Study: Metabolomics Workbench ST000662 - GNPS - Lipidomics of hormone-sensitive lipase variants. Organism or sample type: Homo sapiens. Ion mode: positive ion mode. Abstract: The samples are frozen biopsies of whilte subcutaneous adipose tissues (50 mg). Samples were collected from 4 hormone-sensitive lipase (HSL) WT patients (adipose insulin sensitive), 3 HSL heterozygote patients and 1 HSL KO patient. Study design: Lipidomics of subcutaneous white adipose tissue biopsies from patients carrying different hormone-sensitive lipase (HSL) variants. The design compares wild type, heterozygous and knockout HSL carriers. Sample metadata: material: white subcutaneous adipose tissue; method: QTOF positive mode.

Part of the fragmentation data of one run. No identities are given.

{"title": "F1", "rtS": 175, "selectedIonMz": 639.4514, "mzs": [639.4479,581.3958,59.0634,563.3934,195.0354,607.4498,577.8568,491.7928,621.4204,425.2841], "intensities": [999,133,121,92,40,30,30,27,26,17]}

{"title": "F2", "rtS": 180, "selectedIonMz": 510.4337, "mzs": [510.4352,493.4110,184.0723,433.3291,133.0862,104.1082,283.1762,492.3545,415.3162,459.3471], "intensities": [999,538,208,126,85,84,83,66,43,38]}

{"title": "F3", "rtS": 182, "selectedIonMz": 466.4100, "mzs": [449.3828,466.4088,239.1483,133.0853,89.0615,294.3139,312.3237,210.1854,392.2146,59.0631], "intensities": [999,725,115,79,74,43,38,34,31,27]}

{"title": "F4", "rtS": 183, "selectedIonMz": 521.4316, "mzs": [521.4291,59.0638,195.0356,461.3631,480.2257,443.3556,309.2770,310.2816,463.3752,504.3953], "intensities": [999,348,182,146,76,64,42,33,29,27]}

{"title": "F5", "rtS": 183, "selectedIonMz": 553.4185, "mzs": [553.4193,59.0629,449.2812,535.3583,493.2478,195.0345,518.3921,371.1081,309.2074,468.2133], "intensities": [999,215,87,82,67,64,47,40,37,32]}

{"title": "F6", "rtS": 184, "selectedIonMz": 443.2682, "mzs": [309.2105,443.2679,383.2462,327.2198,323.2265], "intensities": [999,779,104,75,49]}

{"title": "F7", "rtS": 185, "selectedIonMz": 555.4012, "mzs": [555.3989,59.0636,309.2110,372.1006,356.0713,383.2464,195.0368,371.0979,355.0705,495.3076], "intensities": [999,147,114,70,65,54,48,45,44,36]}

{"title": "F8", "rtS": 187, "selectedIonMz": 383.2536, "mzs": [323.2253,383.2560,309.2092,341.2365,324.2288], "intensities": [999,779,129,103,48]}

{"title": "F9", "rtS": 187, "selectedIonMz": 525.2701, "mzs": [465.2477,525.2713,391.2117,405.2264,367.2854,213.0030,508.4371,195.0403,508.2351,507.3482], "intensities": [999,291,181,75,63,56,49,26,24,24]}

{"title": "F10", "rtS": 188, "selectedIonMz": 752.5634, "mzs": [752.5612,744.0526,175.1340,367.2780,233.1747,468.2209,692.5038,117.0916,689.4913,744.5581], "intensities": [999,88,61,56,48,43,39,35,34,32]}

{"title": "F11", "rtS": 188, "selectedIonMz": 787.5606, "mzs": [787.5586,443.2675,727.5372,309.2100,635.4907,383.2466,653.5016,401.2559,705.4789,695.5112], "intensities": [999,851,326,194,81,80,62,34,26,24]}

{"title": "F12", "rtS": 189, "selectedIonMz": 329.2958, "mzs": [329.2950,232.9791,270.1475,293.0004,312.2979,270.1104,217.0171,209.0958,294.2187,98.9925], "intensities": [999,122,105,101,73,70,63,62,55,53]}
